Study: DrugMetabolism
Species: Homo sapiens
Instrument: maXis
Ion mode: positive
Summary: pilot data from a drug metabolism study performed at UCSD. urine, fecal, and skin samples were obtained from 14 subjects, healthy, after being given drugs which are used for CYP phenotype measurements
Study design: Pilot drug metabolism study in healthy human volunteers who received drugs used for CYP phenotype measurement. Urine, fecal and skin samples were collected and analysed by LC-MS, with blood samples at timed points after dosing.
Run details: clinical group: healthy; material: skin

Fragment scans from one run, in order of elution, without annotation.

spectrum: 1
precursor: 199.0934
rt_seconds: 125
mz_array: [84.9577,121.0631,139.0388,141.0461,149.0599,158.9568,163.0858,165.0865,166.0302,181.0466,181.0850,182.0918,183.0970,199.0935]
intensity_array: [9,13,6,7,12,14,7,8,8,11,52,8,14,100]

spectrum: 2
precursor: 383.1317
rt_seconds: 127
mz_array: [139.0419,209.0760,223.0961,225.1073,238.0275,257.0767,271.0740,275.0548,291.0688,293.1055,366.1159,366.1640,381.3724,383.1286]
intensity_array: [7,10,36,26,7,7,7,10,8,8,8,8,7,100]

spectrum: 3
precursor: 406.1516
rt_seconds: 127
mz_array: [116.0423,139.0396,151.0366,163.0742,165.0485,175.0383,183.0568,212.8212,233.0708,303.0369,303.0870,304.0893,322.0702,357.0736]
intensity_array: [10,12,24,7,7,7,9,9,8,7,100,11,10,8]

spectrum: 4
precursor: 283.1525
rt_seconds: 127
mz_array: [116.0699,144.0523,155.1037,163.1041,200.0840,202.0789,220.1286,223.0952,224.0981,225.1021,258.9984,265.0726,275.0796,283.1520]
intensity_array: [6,9,7,8,7,7,6,22,11,6,8,8,12,100]

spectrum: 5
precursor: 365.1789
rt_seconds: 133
mz_array: [167.0758,195.0871,239.0780,242.0990,265.1047,272.0978,275.0915,294.0863,316.0243,321.1260,324.2021,347.1661,348.1699,365.1793]
intensity_array: [2,10,3,2,2,4,3,2,3,3,8,26,3,100]

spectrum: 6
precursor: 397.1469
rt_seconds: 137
mz_array: [167.0681,190.0487,209.0835,217.0479,234.0940,235.0742,249.0515,287.0824,303.0923,337.1086,345.1372,352.1113,395.1298,397.1484]
intensity_array: [5,6,9,5,6,5,11,8,5,7,6,6,7,100]

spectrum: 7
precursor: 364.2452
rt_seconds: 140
mz_array: [132.1012,150.1106,154.1151,162.0640,167.0654,181.0472,215.1392,245.0356,266.1315,276.1312,304.1044,347.1676,348.1140,362.1623]
intensity_array: [3,100,5,5,4,5,3,3,4,3,3,3,3,3]

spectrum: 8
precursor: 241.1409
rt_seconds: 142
mz_array: [101.0568,121.0965,126.0529,132.0987,132.1192,155.0661,165.0316,167.1112,195.0994,196.0932,196.1630,217.0740,233.9269,241.1401]
intensity_array: [14,9,14,9,12,9,10,9,8,10,9,9,8,100]

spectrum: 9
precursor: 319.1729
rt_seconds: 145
mz_array: [102.0497,108.0458,139.0102,151.0624,155.0673,161.0924,191.0688,197.1332,215.0802,260.1856,291.0734,300.1684,317.0761,319.1740]
intensity_array: [7,7,5,5,10,5,5,6,6,5,6,5,5,100]

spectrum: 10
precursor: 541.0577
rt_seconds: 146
mz_array: [156.0102,157.0145,181.0477,265.1482,269.1320,271.0308,272.0375,273.0261,283.1523,284.1554,337.0907,479.2467,480.2431,539.2826]
intensity_array: [22,4,17,4,4,100,8,10,25,6,6,46,11,6]

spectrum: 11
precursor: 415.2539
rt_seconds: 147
mz_array: [89.0555,107.0663,131.0651,133.0842,133.1521,134.0869,175.0976,177.1096,178.1183,221.1399,371.2221,413.1158,413.1784,415.2583]
intensity_array: [66,6,8,100,6,12,8,65,8,20,8,6,7,83]

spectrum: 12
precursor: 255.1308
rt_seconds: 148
mz_array: [109.1004,111.0423,159.1163,193.0885,194.0763,195.0984,196.1026,207.0733,221.1110,228.1589,230.0205,237.1027,248.1093,253.1416]
intensity_array: [3,3,3,5,4,100,13,4,4,4,4,4,3,3]

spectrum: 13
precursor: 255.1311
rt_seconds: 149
mz_array: [83.0180,97.0605,140.0735,154.0866,159.0767,178.0750,184.9803,193.0427,195.0581,195.0975,196.1092,226.9979,234.0666,237.2207]
intensity_array: [11,17,10,10,7,9,7,7,7,100,9,9,8,8]

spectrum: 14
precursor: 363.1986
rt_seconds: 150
mz_array: [97.0606,137.0237,137.0598,147.0405,151.0718,181.0448,188.1286,207.1028,215.0983,219.1115,247.0824,287.0130,313.1427,363.1982]
intensity_array: [5,6,7,8,8,9,5,5,7,5,6,7,5,100]

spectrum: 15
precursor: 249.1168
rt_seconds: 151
mz_array: [150.0603,157.0640,161.0595,174.1306,187.0718,193.1396,204.1074,213.1142,216.0770,218.0054,231.1173,239.0154,240.1197,249.1152]
intensity_array: [5,8,9,5,9,5,5,10,5,7,17,5,7,100]

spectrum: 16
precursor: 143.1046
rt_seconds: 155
mz_array: [79.0488,81.0680,83.0800,85.0574,97.0980,107.0843,113.0470,125.0910,127.1006,130.9933,143.1033]
intensity_array: [6,14,50,5,75,7,6,100,8,7,76]

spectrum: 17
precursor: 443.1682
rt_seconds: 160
mz_array: [100.0433,101.0554,123.0330,156.0986,181.0516,233.0760,283.1468,293.1268,303.0916,341.1201,392.7451,441.2058,441.2497,443.1681]
intensity_array: [4,4,3,4,4,4,4,4,8,4,4,4,4,100]

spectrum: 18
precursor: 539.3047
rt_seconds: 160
mz_array: [163.0715,219.1005,279.1210,283.1493,295.1149,295.1576,297.1670,307.1087,337.1042,406.0219,419.1464,537.1626,537.2860,539.3042]
intensity_array: [3,4,2,2,2,3,3,2,6,2,2,4,15,100]

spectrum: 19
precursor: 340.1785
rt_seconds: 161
mz_array: [105.0282,138.0286,152.0501,163.0732,165.0880,181.0490,219.0348,235.1002,278.7603,323.1800,326.1096,338.1098,338.1730,340.1782]
intensity_array: [3,2,2,6,2,7,2,2,2,2,2,16,4,100]

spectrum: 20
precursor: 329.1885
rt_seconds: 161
mz_array: [89.0571,133.0797,144.0751,149.0566,163.0754,165.0898,166.0885,181.1165,188.0998,209.1127,226.0558,265.1606,275.1987,327.1644]
intensity_array: [82,35,100,76,16,16,49,16,33,17,15,15,19,22]

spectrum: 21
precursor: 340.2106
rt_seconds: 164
mz_array: [80.0509,87.0406,89.0545,124.0780,133.0844,134.0871,146.0952,155.0974,161.0569,163.0742,177.1114,181.0514,265.1537,338.1094]
intensity_array: [12,21,65,37,100,12,9,36,11,44,16,10,10,77]

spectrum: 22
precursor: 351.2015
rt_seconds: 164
mz_array: [89.0549,133.0850,144.0758,166.0901,167.0674,177.1117,210.1237,277.0761,310.0895,319.0904,335.1356,349.1572,349.2016,351.1974]
intensity_array: [35,66,59,59,14,32,16,27,100,18,19,19,15,55]

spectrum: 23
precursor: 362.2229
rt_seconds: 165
mz_array: [80.0510,89.0548,102.0646,124.0777,133.0826,146.0919,155.0971,163.0732,168.1045,177.1095,199.1235,219.1243,221.1375,360.1713]
intensity_array: [37,96,18,37,100,16,34,14,16,45,19,9,12,9]

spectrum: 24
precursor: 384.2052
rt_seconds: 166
mz_array: [89.0570,133.0827,144.0759,166.0866,177.1106,188.1059,221.1503,231.9340,250.1668,265.1041,365.2030,381.6938,382.2016,384.2049]
intensity_array: [3,2,2,1,1,1,1,1,1,2,1,3,3,100]

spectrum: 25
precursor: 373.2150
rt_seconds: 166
mz_array: [109.0965,133.0988,135.1169,137.0950,139.1092,149.0569,151.1460,155.1030,166.0877,175.1465,177.1103,193.1564,211.1697,212.1708]
intensity_array: [11,10,19,6,7,7,6,6,14,11,11,46,100,15]

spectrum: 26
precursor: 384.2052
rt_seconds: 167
mz_array: [80.0495,89.0559,102.0626,124.0792,133.0837,134.0847,146.0924,155.0928,177.1110,199.1247,273.0664,283.1724,382.1907,384.2052]
intensity_array: [3,21,9,7,30,3,4,4,14,6,3,3,4,100]

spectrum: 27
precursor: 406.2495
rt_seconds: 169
mz_array: [87.0390,89.0554,102.0630,109.0536,124.0771,133.0838,146.0919,155.0973,168.1038,177.1106,178.1162,199.1232,221.1382,265.1664]
intensity_array: [6,84,30,7,27,100,21,32,8,44,9,18,21,8]

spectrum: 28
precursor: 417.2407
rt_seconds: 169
mz_array: [89.0566,133.0839,144.0750,166.0890,177.1102,188.1016,210.1156,221.1378,227.0607,232.1263,245.0712,254.1437,263.0799,415.1650]
intensity_array: [100,84,60,50,36,39,33,25,18,15,24,21,32,53]

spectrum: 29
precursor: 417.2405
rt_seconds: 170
mz_array: [89.0552,133.0841,144.0747,155.0981,166.0887,177.1097,178.1148,188.1012,203.0789,210.1162,221.1402,232.1318,263.0817,415.1650]
intensity_array: [97,100,32,12,51,37,13,40,12,18,19,16,13,33]

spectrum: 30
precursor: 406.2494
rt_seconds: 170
mz_array: [89.0550,102.0633,111.0701,124.0757,131.0699,133.0841,146.0973,155.0963,177.1123,199.1265,221.1315,236.1337,257.0433,391.1848]
intensity_array: [100,32,11,35,11,92,11,52,63,13,19,15,11,12]

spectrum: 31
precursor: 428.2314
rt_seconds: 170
mz_array: [80.0493,89.0552,90.0582,102.0636,133.0834,146.0927,155.0992,166.0883,177.1107,199.1234,221.1391,417.2466,425.7272,428.2298]
intensity_array: [6,22,3,7,28,4,8,3,17,4,4,3,4,100]

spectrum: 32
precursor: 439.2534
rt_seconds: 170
mz_array: [89.0552,133.0836,144.0748,166.0873,177.1106,188.1021,199.1246,210.1163,221.1356,232.1292,254.1400,437.2213,437.2537,439.2574]
intensity_array: [100,88,64,46,44,63,9,43,17,17,11,6,11,13]

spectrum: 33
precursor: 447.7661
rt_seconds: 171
mz_array: [89.0538,133.0848,134.0889,144.0759,166.0871,177.1108,188.0998,210.1134,219.1257,254.1477,263.1227,439.2562,439.7564,445.1784]
intensity_array: [65,90,20,61,81,49,77,17,19,25,18,100,33,27]

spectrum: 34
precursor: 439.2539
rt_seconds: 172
mz_array: [89.0556,133.0836,144.0740,155.1016,166.0898,175.0919,177.1070,185.0796,188.1022,210.1250,221.1378,232.1291,265.1363,437.2541]
intensity_array: [59,79,100,11,68,14,20,14,69,25,26,25,13,65]

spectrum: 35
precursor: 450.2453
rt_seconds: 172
mz_array: [80.0502,89.0562,102.0633,107.0680,124.0760,133.0836,144.0752,146.0892,155.0967,177.1108,199.1245,221.1396,243.1496,450.2455]
intensity_array: [14,49,12,6,17,99,6,7,21,57,20,15,10,100]

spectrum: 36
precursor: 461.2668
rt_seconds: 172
mz_array: [89.0558,133.0826,144.0751,155.0992,166.0892,175.0947,177.1100,188.1030,199.1237,210.1168,221.1356,232.1299,265.1632,276.1569]
intensity_array: [100,94,46,9,79,14,68,52,15,15,24,18,11,15]

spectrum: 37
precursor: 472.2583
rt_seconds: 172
mz_array: [89.0545,133.0844,144.0738,155.0969,166.0875,177.1088,188.1043,210.1170,254.1425,461.2627,469.2466,469.7502,470.2512,472.2568]
intensity_array: [5,3,4,2,2,2,3,3,2,3,5,6,4,100]

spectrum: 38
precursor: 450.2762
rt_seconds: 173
mz_array: [80.0507,87.0403,89.0557,102.0634,111.0700,124.0790,133.0836,155.0963,164.1057,177.1130,199.1252,221.1381,243.1510,265.1634]
intensity_array: [23,7,91,26,13,24,100,29,15,63,17,46,14,11]

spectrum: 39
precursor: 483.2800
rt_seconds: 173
mz_array: [89.0553,90.0586,133.0833,144.0748,166.0891,177.1100,188.1014,210.1165,221.1371,232.1275,243.1525,254.1429,472.2908,483.2781]
intensity_array: [95,12,100,60,47,60,70,39,17,35,9,15,9,13]

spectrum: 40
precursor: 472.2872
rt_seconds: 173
mz_array: [87.0384,89.0558,102.0652,124.0793,133.0830,146.0935,155.0979,164.1021,166.0889,177.1116,199.1231,221.1367,265.1652,469.2513]
intensity_array: [13,100,27,26,96,15,37,10,9,71,10,30,10,11]

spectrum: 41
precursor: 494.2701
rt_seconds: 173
mz_array: [89.0559,133.0822,151.0367,166.0900,177.1100,188.1012,210.1155,232.1303,254.1402,483.2838,491.2602,491.7625,492.2701,494.2712]
intensity_array: [4,2,5,3,2,3,2,2,2,3,9,5,2,100]

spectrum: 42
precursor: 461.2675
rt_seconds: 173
mz_array: [89.0564,133.0833,144.0769,166.0888,173.0787,177.1105,188.1042,201.0645,209.1152,210.1145,232.1243,254.1409,265.1690,459.2602]
intensity_array: [65,100,50,57,13,58,22,9,11,34,10,27,10,10]

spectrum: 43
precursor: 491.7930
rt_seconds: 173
mz_array: [87.0403,89.0551,133.0828,144.0735,166.0889,177.1124,188.1016,210.1148,221.1380,232.1282,276.1556,283.1530,483.2803,483.7791]
intensity_array: [22,77,100,46,62,76,43,62,30,26,30,23,55,44]

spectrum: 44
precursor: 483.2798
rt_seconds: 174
mz_array: [89.0558,133.0832,144.0750,166.0887,177.1119,188.1029,199.1246,210.1141,221.1371,232.1267,243.1522,254.1418,283.1778,472.2859]
intensity_array: [100,93,60,67,43,52,14,25,23,24,11,12,9,10]

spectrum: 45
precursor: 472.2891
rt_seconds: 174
mz_array: [80.0495,87.0409,89.0551,102.0655,124.0786,133.0824,146.0918,155.0975,177.1103,199.1211,221.1382,243.1501,469.2711,469.7505]
intensity_array: [20,12,63,11,34,100,19,22,79,23,21,10,12,11]

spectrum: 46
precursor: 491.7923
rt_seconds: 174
mz_array: [80.0494,87.0406,89.0551,102.0629,124.0774,133.0831,155.0981,166.0889,177.1097,188.1028,199.1252,221.1367,483.2816,483.7794]
intensity_array: [11,13,66,12,35,100,24,25,62,32,11,29,16,13]

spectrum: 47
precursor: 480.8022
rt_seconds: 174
mz_array: [89.0557,102.0645,133.0826,134.0859,144.0757,155.0969,166.0886,177.1111,188.1042,199.1302,210.1180,221.1384,472.2885,479.2392]
intensity_array: [100,16,93,16,27,22,60,94,51,22,16,51,18,41]

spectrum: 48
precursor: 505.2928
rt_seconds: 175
mz_array: [89.0548,133.0825,144.0749,166.0882,177.1095,188.1023,210.1170,221.1379,232.1283,233.0786,254.1421,267.0536,295.0503,505.2937]
intensity_array: [72,100,53,61,52,44,57,24,32,13,12,11,19,33]

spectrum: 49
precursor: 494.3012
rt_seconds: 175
mz_array: [89.0550,102.0641,124.0770,133.0839,146.0920,155.0956,168.1051,177.1104,199.1253,210.1128,221.1391,233.0788,283.1516,303.0303]
intensity_array: [74,11,22,100,15,34,11,100,14,10,19,10,14,11]

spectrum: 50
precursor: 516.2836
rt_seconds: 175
mz_array: [89.0557,133.0841,166.0893,177.1113,188.1031,210.1152,211.1694,232.1299,505.2957,505.7955,513.2706,513.7770,514.2760,516.2832]
intensity_array: [3,6,3,3,2,1,2,2,3,1,7,5,3,100]

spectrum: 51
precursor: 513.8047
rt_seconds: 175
mz_array: [89.0550,133.0828,144.0740,177.1103,188.0992,199.1276,210.1169,211.1689,221.1387,233.0778,276.1579,300.9920,505.2902,505.7928]
intensity_array: [73,100,27,50,25,19,26,20,20,36,21,50,60,30]

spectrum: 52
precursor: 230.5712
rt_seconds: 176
mz_array: [105.0302,106.0327,149.0584,150.0616,160.9883,163.0249,178.9991,181.0374,197.0114,207.0529,212.0990,215.0222,216.0269,225.0626]
intensity_array: [100,9,26,18,9,16,27,11,41,14,4,37,5,14]

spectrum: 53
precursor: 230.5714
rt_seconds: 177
mz_array: [105.0303,106.0346,145.0146,149.0580,150.0605,160.9878,163.0261,178.9987,181.0374,197.0107,198.0137,207.0545,215.0221,225.0624]
intensity_array: [100,8,8,16,19,12,16,18,10,36,3,16,27,17]

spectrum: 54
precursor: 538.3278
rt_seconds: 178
mz_array: [89.0555,124.0777,133.0837,146.0897,155.0981,168.1055,177.1109,178.1144,199.1254,221.1388,230.0714,243.1494,265.1659,535.2883]
intensity_array: [96,23,100,15,28,10,86,13,16,36,28,19,11,17]

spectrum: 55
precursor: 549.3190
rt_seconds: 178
mz_array: [89.0560,133.0841,144.0740,166.0879,177.1089,188.1014,210.1171,221.1390,232.1302,233.0784,337.1045,338.1109,339.1158,549.3228]
intensity_array: [17,18,9,12,15,8,6,5,7,14,100,16,5,4]

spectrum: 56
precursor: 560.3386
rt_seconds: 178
mz_array: [87.0392,89.0558,90.0584,102.0646,133.0833,155.0978,177.1107,199.1249,221.1381,243.1501,265.1676,549.3187,557.2964,557.8071]
intensity_array: [10,67,7,7,100,26,61,27,33,25,10,8,7,11]

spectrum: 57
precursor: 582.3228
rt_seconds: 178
mz_array: [89.0555,133.0837,144.0759,166.0891,177.1120,188.1023,210.1175,221.1387,571.3334,571.8347,579.3143,579.8322,580.3504,582.3228]
intensity_array: [2,4,2,2,4,2,2,1,4,2,4,4,2,100]

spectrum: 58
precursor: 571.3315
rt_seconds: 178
mz_array: [89.0558,133.0831,134.0864,144.0749,166.0889,177.1109,188.1045,210.1175,221.1381,232.1305,254.1430,276.1546,365.1356,568.2925]
intensity_array: [69,100,9,35,43,60,41,19,23,21,19,19,40,11]

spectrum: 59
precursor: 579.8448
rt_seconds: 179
mz_array: [89.0568,124.0787,133.0831,144.0756,166.0884,177.1111,188.1014,210.1167,254.1463,337.1041,365.1451,367.2169,571.3361,571.8386]
intensity_array: [75,25,100,46,42,86,42,44,25,38,25,35,54,48]

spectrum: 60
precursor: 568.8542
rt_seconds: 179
mz_array: [89.0556,131.0673,133.0843,144.0769,166.0883,177.1093,184.0756,188.1028,210.1145,221.1358,254.1423,265.1631,276.1532,567.3024]
intensity_array: [100,11,85,25,62,79,17,56,21,29,20,16,19,33]
